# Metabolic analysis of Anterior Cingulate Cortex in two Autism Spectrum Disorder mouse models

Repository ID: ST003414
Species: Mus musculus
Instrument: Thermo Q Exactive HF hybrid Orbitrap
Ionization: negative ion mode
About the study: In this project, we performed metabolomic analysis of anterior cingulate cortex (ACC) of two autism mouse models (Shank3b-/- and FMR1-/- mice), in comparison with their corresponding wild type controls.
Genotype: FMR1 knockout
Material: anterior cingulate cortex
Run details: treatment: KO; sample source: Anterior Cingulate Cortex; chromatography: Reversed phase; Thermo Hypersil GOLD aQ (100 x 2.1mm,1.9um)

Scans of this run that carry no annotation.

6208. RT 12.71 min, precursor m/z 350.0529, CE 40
data <- data.frame(mz = c(66.0298, 218.0312, 219.0272, 272.0711, 302.3039, 306.3021, 339.3545),
  intensity = c(58.5, 100.0, 68.3, 68.2, 81.0, 58.5, 51.1))

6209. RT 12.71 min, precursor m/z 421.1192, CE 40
data <- data.frame(mz = c(84.9290, 86.0540, 113.1280, 366.1341, 366.8639, 421.1160),
  intensity = c(52.0, 65.3, 62.1, 60.7, 55.7, 100.0))

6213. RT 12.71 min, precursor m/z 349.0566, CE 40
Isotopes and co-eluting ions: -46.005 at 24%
data <- data.frame(mz = c(74.0349, 74.9224, 210.1854, 249.0566),
  intensity = c(77.4, 74.2, 95.1, 100.0))

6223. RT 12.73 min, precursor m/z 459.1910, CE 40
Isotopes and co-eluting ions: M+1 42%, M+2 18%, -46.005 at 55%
data <- data.frame(mz = c(80.9682, 134.0949, 154.9484, 237.0412, 276.7354),
  intensity = c(100.0, 61.5, 90.2, 70.7, 76.9))

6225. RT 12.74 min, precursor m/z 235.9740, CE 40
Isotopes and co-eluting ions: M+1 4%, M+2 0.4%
data <- data.frame(mz = c(59.0140, 60.0173, 191.9845, 208.9511, 235.9743),
  intensity = c(100.0, 1.6, 7.6, 2.6, 4.4))

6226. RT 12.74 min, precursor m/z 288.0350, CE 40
data <- data.frame(mz = c(129.9841, 142.9259, 257.2618, 288.0362),
  intensity = c(7.8, 10.8, 8.4, 100.0))

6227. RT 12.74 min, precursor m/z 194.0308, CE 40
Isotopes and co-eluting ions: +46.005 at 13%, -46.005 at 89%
data <- data.frame(mz = c(51.0724, 59.0138, 68.8788, 75.9270, 130.0171, 131.0145, 186.0309),
  intensity = c(43.9, 76.8, 60.3, 52.3, 100.0, 51.9, 56.0))

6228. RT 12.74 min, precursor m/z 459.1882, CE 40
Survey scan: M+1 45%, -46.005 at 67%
data <- data.frame(mz = c(68.9476, 73.6736, 81.8343, 89.2988, 95.3998, 164.5417, 339.1995),
  intensity = c(81.2, 93.2, 97.3, 100.0, 88.8, 90.2, 89.9))

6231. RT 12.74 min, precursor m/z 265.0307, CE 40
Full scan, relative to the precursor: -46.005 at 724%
data <- data.frame(mz = c(78.9595, 131.0142, 133.0096, 142.9242, 189.1408, 221.0239, 245.0268, 247.0210, 265.0310),
  intensity = c(12.5, 19.3, 100.0, 9.5, 4.7, 26.9, 5.3, 6.0, 30.2))

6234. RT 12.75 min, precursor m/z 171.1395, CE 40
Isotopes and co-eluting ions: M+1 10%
data <- data.frame(mz = c(171.0207, 171.1047, 171.1394, 171.1767, 171.1817),
  intensity = c(1.4, 4.1, 100.0, 1.0, 1.2))

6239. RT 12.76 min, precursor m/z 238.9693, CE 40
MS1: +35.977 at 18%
data <- data.frame(mz = c(59.0141, 116.9289, 223.0284, 223.2441),
  intensity = c(100.0, 17.1, 11.2, 7.2))

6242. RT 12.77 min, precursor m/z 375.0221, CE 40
data <- data.frame(mz = c(101.1329, 183.2198, 235.9568, 302.2794, 375.0229),
  intensity = c(47.8, 48.0, 42.8, 42.3, 100.0))

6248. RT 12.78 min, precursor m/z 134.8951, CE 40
data <- data.frame(mz = c(99.9261, 129.9113, 134.8950),
  intensity = c(6.6, 0.6, 100.0))

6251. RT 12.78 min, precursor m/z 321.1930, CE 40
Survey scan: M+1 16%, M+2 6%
data <- data.frame(mz = c(74.9907, 76.9703, 93.0015, 94.9809, 134.9943, 136.9739, 142.9245, 149.0102, 150.9891, 152.9685, 175.0206, 287.1508, 302.2934, 303.1416, 303.1822, 304.1821, 305.1620, 321.1928),
  intensity = c(2.9, 42.1, 1.4, 9.7, 3.6, 3.8, 1.6, 1.3, 8.4, 3.0, 1.7, 7.1, 1.5, 1.3, 37.9, 1.5, 7.6, 100.0))

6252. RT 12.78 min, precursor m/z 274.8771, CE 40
data <- data.frame(mz = c(58.0547, 129.0214, 130.0175, 130.9538, 131.0140, 142.9251, 143.0370, 144.0330, 145.0295, 192.0939, 231.0501, 242.8506, 257.0453, 260.8613),
  intensity = c(10.5, 28.4, 82.7, 10.1, 21.9, 100.0, 15.4, 23.9, 16.3, 10.7, 12.2, 27.7, 15.6, 53.8))

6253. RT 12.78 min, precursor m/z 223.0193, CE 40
data <- data.frame(mz = c(74.9906, 89.0027, 158.0714, 205.1040, 223.0203),
  intensity = c(14.7, 16.8, 12.0, 19.5, 100.0))

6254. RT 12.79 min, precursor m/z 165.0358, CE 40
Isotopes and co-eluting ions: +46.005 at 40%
data <- data.frame(mz = c(66.0864, 118.9253, 145.0299, 149.0098),
  intensity = c(24.4, 56.6, 100.0, 34.3))

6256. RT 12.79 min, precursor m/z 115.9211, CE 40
data <- data.frame(mz = c(99.9261, 100.9263, 115.9210),
  intensity = c(39.3, 1.1, 100.0))

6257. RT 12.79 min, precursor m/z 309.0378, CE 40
data <- data.frame(mz = c(165.9530, 177.0171, 291.0214),
  intensity = c(32.6, 100.0, 36.1))

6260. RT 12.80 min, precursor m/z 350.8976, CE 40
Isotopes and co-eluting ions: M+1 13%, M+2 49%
data <- data.frame(mz = c(102.0187, 151.8170, 219.0283, 268.9353, 270.9308, 302.2849, 306.9076, 331.1818, 346.7509),
  intensity = c(3.0, 3.5, 4.3, 3.8, 7.9, 4.5, 100.0, 3.2, 3.4))

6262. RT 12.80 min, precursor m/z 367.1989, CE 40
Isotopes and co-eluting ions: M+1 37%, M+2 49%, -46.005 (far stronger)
data <- data.frame(mz = c(77.9004, 78.0156, 105.9697, 145.8805, 202.9837),
  intensity = c(84.5, 97.0, 89.8, 83.3, 100.0))

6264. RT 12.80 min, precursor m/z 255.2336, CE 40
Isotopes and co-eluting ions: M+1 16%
data <- data.frame(mz = c(255.1508, 255.2016, 255.2336, 255.2972),
  intensity = c(0.7, 3.5, 100.0, 1.1))

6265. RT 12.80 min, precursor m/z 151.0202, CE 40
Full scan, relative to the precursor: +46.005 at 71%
data <- data.frame(mz = c(131.0141, 132.0135, 136.0169, 137.8166, 138.9843),
  intensity = c(100.0, 20.8, 15.8, 5.1, 5.6))

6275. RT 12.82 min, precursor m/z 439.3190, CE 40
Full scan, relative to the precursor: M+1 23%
data <- data.frame(mz = c(59.0140, 60.8427, 92.5947, 93.0380, 113.2054, 122.6540, 190.7209, 270.5289, 379.2950),
  intensity = c(100.0, 16.0, 15.8, 16.5, 16.8, 17.6, 17.0, 16.0, 17.5))

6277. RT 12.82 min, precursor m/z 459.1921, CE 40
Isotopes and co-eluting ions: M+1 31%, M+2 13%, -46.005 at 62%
data <- data.frame(mz = c(79.9307, 93.9212, 136.1401, 154.9477, 302.2820),
  intensity = c(53.8, 48.6, 47.8, 100.0, 81.8))

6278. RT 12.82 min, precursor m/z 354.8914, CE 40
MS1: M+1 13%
data <- data.frame(mz = c(104.7342, 121.0862, 310.9016),
  intensity = c(16.1, 15.3, 100.0))

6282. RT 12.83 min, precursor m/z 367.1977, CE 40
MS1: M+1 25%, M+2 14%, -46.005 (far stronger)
data <- data.frame(mz = c(56.4505, 60.5212, 81.9997, 108.3988, 128.5759, 142.9246),
  intensity = c(81.3, 90.7, 86.8, 90.7, 92.4, 100.0))

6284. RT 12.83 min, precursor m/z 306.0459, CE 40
data <- data.frame(mz = c(53.8991, 99.9509, 130.0176, 131.0139, 174.0244, 175.0212, 244.0288, 262.0381, 288.0352, 306.0444),
  intensity = c(7.6, 7.4, 27.0, 26.5, 91.8, 95.5, 17.4, 11.4, 100.0, 29.0))

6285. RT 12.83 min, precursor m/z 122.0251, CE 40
data <- data.frame(mz = c(66.0351, 94.0302, 122.0252),
  intensity = c(14.1, 100.0, 98.8))

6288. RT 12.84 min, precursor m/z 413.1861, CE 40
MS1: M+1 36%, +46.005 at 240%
data <- data.frame(mz = c(96.9178, 101.1394, 154.9484, 168.9634, 172.9553, 302.2976),
  intensity = c(8.2, 9.2, 24.4, 100.0, 13.1, 10.0))

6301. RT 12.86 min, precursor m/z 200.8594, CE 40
data <- data.frame(mz = c(59.0140, 99.9261, 100.9264, 200.8596),
  intensity = c(2.6, 100.0, 3.9, 68.2))

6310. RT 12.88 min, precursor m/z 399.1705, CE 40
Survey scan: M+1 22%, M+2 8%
data <- data.frame(mz = c(56.0707, 154.9478, 172.9579, 251.9146, 302.3027, 365.1276, 381.1606, 399.1713),
  intensity = c(1.3, 100.0, 8.1, 1.8, 2.4, 2.1, 4.1, 12.5))

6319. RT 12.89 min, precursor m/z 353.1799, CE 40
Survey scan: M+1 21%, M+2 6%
data <- data.frame(mz = c(74.9940, 148.0880, 149.1293, 183.0126, 302.2786, 302.3145, 308.9054, 353.1801),
  intensity = c(2.9, 3.4, 3.6, 39.7, 5.6, 3.8, 15.2, 100.0))

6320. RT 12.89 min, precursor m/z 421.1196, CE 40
data <- data.frame(mz = c(55.2536, 67.8741, 113.8042, 153.6823, 160.3535, 219.5473, 237.8710, 251.9236, 310.4850, 421.1181),
  intensity = c(27.1, 25.1, 25.1, 29.8, 26.2, 34.2, 30.2, 29.4, 28.2, 100.0))

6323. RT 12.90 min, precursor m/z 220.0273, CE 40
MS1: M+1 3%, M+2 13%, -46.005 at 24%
data <- data.frame(mz = c(87.0067, 87.1177, 88.0061, 89.0025, 117.9286, 143.9253, 176.0193, 202.8533, 220.0272),
  intensity = c(2.0, 1.4, 4.9, 9.8, 1.5, 3.6, 2.2, 2.4, 100.0))

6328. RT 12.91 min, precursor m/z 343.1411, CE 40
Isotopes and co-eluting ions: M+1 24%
data <- data.frame(mz = c(78.0111, 83.1118, 99.9264, 141.9293, 142.9252, 177.9042, 225.1930, 302.2752, 302.3066, 343.1400),
  intensity = c(14.6, 14.3, 29.3, 52.3, 95.2, 28.5, 15.2, 20.9, 26.4, 100.0))

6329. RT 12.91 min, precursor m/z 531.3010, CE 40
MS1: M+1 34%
data <- data.frame(mz = c(62.8174, 69.3491, 86.2146, 96.9606, 166.5215, 200.5623, 277.6661, 337.2798, 531.3030),
  intensity = c(11.4, 12.7, 12.7, 28.7, 11.1, 11.2, 12.6, 15.6, 100.0))

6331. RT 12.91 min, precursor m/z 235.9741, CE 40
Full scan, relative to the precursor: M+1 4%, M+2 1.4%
data <- data.frame(mz = c(59.0140, 60.0174, 191.9846, 208.9510, 235.9740),
  intensity = c(100.0, 2.0, 8.1, 2.8, 4.7))

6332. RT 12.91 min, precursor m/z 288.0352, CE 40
data <- data.frame(mz = c(53.7360, 77.7568, 82.5841, 100.8285, 142.9257, 288.0352),
  intensity = c(9.4, 8.1, 9.4, 8.5, 14.5, 100.0))

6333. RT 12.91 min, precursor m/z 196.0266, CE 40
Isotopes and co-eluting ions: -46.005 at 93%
data <- data.frame(mz = c(54.9906, 102.9893, 128.1207, 132.0134, 133.0098, 176.0209, 178.0142),
  intensity = c(22.6, 24.9, 25.4, 100.0, 90.7, 62.3, 33.3))

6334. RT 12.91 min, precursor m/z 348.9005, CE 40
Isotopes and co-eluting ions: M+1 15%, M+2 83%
data <- data.frame(mz = c(134.9256, 218.0312, 302.2773, 304.9099),
  intensity = c(20.3, 43.1, 42.7, 100.0))

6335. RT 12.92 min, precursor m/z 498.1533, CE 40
data <- data.frame(mz = c(411.0458, 438.1340, 456.1415, 462.6796),
  intensity = c(60.1, 66.1, 100.0, 50.1))

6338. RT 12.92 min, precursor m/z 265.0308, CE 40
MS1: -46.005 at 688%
data <- data.frame(mz = c(59.0134, 66.9771, 83.9822, 98.1348, 131.0145, 133.0097, 142.9258, 221.0231, 245.0272, 247.0217, 265.0318),
  intensity = c(3.9, 4.6, 3.6, 3.7, 18.0, 100.0, 6.3, 24.7, 4.5, 12.1, 30.2))

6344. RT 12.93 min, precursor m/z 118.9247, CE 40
data <- data.frame(mz = c(99.9260, 101.9242, 101.9308, 118.9246),
  intensity = c(2.4, 3.3, 0.9, 100.0))

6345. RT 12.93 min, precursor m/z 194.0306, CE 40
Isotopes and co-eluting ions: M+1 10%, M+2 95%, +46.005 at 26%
data <- data.frame(mz = c(59.0140, 130.0178),
  intensity = c(100.0, 86.9))

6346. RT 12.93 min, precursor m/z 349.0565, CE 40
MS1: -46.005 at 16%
data <- data.frame(mz = c(110.0040, 218.0318, 302.2835, 304.9095),
  intensity = c(34.1, 66.7, 48.8, 100.0))

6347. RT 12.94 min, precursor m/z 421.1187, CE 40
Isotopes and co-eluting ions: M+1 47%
data <- data.frame(mz = c(50.5144, 82.7434, 101.5906, 130.3362, 137.6377, 260.4764, 346.8177, 408.8664, 421.1175),
  intensity = c(26.0, 30.2, 25.0, 24.3, 24.1, 28.7, 26.5, 26.9, 100.0))

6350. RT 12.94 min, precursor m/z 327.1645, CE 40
data <- data.frame(mz = c(170.9732, 199.0073, 327.1650),
  intensity = c(14.4, 37.5, 100.0))

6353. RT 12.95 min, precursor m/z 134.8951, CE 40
data <- data.frame(mz = c(99.9262, 112.9901, 130.9457, 134.8950),
  intensity = c(7.2, 0.6, 0.5, 100.0))

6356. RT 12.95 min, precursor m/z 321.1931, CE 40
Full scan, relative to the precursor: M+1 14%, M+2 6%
data <- data.frame(mz = c(74.9911, 76.9703, 91.9942, 93.0020, 94.9809, 134.9942, 136.9742, 142.9256, 149.0103, 150.9896, 152.9686, 251.2049, 287.1513, 303.1823, 303.2224, 304.1847, 305.1624, 321.1929),
  intensity = c(3.9, 42.8, 0.8, 1.8, 7.7, 4.0, 2.9, 1.4, 1.6, 9.5, 3.7, 1.1, 7.1, 42.3, 1.6, 2.5, 6.4, 100.0))

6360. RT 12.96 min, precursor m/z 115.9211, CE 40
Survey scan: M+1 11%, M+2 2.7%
data <- data.frame(mz = c(99.9261, 100.9263, 115.9210),
  intensity = c(40.3, 1.3, 100.0))

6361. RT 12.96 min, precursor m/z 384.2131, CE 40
data <- data.frame(mz = c(59.0141, 60.9211, 71.0077, 73.9202, 91.8958, 302.2883),
  intensity = c(100.0, 14.5, 16.1, 13.9, 16.7, 28.1))

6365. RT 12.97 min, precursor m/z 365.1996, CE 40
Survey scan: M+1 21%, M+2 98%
data <- data.frame(mz = c(106.8489, 120.9776, 173.7868, 273.9492),
  intensity = c(44.8, 100.0, 46.1, 45.6))

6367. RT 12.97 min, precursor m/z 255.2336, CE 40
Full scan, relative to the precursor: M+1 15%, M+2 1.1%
data <- data.frame(mz = c(105.9546, 255.2337),
  intensity = c(0.5, 100.0))

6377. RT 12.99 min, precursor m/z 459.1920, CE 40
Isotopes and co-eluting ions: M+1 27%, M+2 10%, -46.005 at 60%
data <- data.frame(mz = c(108.0737, 154.9481, 245.0776, 299.1617),
  intensity = c(59.2, 100.0, 76.3, 65.3))

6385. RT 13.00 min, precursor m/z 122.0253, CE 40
data <- data.frame(mz = c(66.0351, 94.0302, 108.9966, 122.0247),
  intensity = c(24.1, 100.0, 19.8, 96.7))

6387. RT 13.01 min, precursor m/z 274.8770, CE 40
data <- data.frame(mz = c(129.0213, 130.0176, 131.0141, 142.9255, 144.0332, 145.0303, 149.1171, 231.0498, 242.8516, 260.8617),
  intensity = c(21.5, 73.9, 15.7, 100.0, 21.6, 7.8, 7.3, 12.9, 28.1, 45.3))

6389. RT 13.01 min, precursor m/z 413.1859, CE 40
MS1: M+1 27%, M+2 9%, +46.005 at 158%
data <- data.frame(mz = c(149.8293, 154.9474, 168.9637, 298.9458, 413.1837),
  intensity = c(5.9, 16.8, 100.0, 7.0, 14.0))

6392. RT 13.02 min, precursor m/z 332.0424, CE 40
data <- data.frame(mz = c(68.8803, 141.8335, 141.9289, 142.9256, 247.7258, 314.0311, 332.0437),
  intensity = c(23.6, 22.2, 33.4, 100.0, 21.2, 81.5, 45.8))

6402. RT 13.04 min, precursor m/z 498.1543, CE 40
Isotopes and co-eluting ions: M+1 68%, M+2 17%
data <- data.frame(mz = c(70.9549, 273.1001, 438.1364, 456.1408),
  intensity = c(49.0, 63.8, 100.0, 93.9))

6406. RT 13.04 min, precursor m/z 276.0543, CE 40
data <- data.frame(mz = c(78.9510, 80.9668, 81.9566, 101.1359, 130.0177, 131.0140, 142.9258, 144.0335, 145.0302, 232.0470, 244.1188, 276.0557),
  intensity = c(9.2, 8.5, 8.5, 7.7, 77.9, 100.0, 12.7, 26.2, 32.4, 34.5, 8.9, 53.3))

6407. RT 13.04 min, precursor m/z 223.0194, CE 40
data <- data.frame(mz = c(58.9343, 89.0027, 148.0607, 179.0116, 223.0193),
  intensity = c(10.1, 14.6, 10.4, 11.7, 100.0))

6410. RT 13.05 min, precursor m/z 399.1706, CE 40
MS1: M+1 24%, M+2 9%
data <- data.frame(mz = c(154.9478, 154.9688, 154.9787, 172.9587, 302.2982, 363.1486, 374.3405, 381.1601, 383.1406, 399.1707),
  intensity = c(100.0, 1.4, 1.3, 6.3, 1.9, 1.3, 1.2, 3.6, 3.1, 11.6))

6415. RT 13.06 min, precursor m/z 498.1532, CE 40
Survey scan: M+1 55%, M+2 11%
data <- data.frame(mz = c(81.0560, 192.8511, 258.8737, 262.7628, 302.2900, 385.9396, 419.0493, 438.1324, 456.1398),
  intensity = c(36.1, 46.2, 42.0, 40.4, 39.9, 42.7, 35.3, 78.0, 100.0))

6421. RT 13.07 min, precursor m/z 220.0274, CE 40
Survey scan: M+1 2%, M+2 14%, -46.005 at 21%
data <- data.frame(mz = c(53.8973, 55.0067, 55.0096, 73.0670, 86.0107, 87.0068, 88.0061, 89.0025, 101.1318, 107.0129, 117.9289, 143.9255, 175.9539, 202.0168, 202.8519, 220.0272),
  intensity = c(1.5, 1.4, 1.8, 1.4, 1.5, 2.3, 4.7, 7.4, 1.3, 1.3, 2.4, 4.8, 1.5, 1.6, 2.2, 100.0))

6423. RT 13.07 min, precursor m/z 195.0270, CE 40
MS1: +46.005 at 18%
data <- data.frame(mz = c(59.0139, 131.0143, 132.0130, 133.0109, 176.0196, 176.8952, 177.0175),
  intensity = c(55.5, 100.0, 65.5, 36.6, 42.5, 52.6, 48.1))

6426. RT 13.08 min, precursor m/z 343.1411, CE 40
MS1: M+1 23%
data <- data.frame(mz = c(59.9948, 99.9264, 115.9211, 141.9292, 142.9252, 166.8270, 177.9037, 201.1596, 343.1405),
  intensity = c(17.2, 36.3, 18.6, 46.4, 97.4, 17.7, 45.7, 18.8, 100.0))

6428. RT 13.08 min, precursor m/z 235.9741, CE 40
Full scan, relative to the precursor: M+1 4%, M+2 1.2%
data <- data.frame(mz = c(59.0140, 60.0174, 191.9846, 208.9503, 235.9741),
  intensity = c(100.0, 2.1, 6.9, 3.1, 5.1))

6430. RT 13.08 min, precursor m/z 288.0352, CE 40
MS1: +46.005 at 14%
data <- data.frame(mz = c(113.1053, 142.9248, 156.0158, 178.0220, 288.0361),
  intensity = c(10.6, 25.4, 10.9, 11.2, 100.0))

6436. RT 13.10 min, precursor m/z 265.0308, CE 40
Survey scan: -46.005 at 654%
data <- data.frame(mz = c(69.1023, 131.0143, 133.0095, 221.0238, 247.0209, 265.0317),
  intensity = c(3.9, 25.4, 100.0, 26.6, 7.4, 28.5))

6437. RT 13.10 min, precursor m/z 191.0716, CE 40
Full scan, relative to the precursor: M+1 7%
data <- data.frame(mz = c(59.0142, 108.9320, 148.9394, 159.0457),
  intensity = c(100.0, 13.0, 32.1, 52.4))

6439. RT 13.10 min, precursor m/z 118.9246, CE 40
data <- data.frame(mz = c(99.9259, 101.9245, 101.9309, 118.9246),
  intensity = c(2.1, 3.8, 0.8, 100.0))

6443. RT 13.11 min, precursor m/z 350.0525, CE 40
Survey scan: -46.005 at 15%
data <- data.frame(mz = c(69.9724, 101.1406, 104.0293, 109.9618, 218.0327, 302.2833, 332.0412),
  intensity = c(49.4, 53.7, 48.6, 52.7, 78.6, 100.0, 66.1))

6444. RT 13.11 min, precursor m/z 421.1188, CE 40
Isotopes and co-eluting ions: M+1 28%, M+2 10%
data <- data.frame(mz = c(62.0621, 90.8941, 98.0065, 302.2904, 421.1187),
  intensity = c(21.8, 19.8, 20.8, 29.1, 100.0))
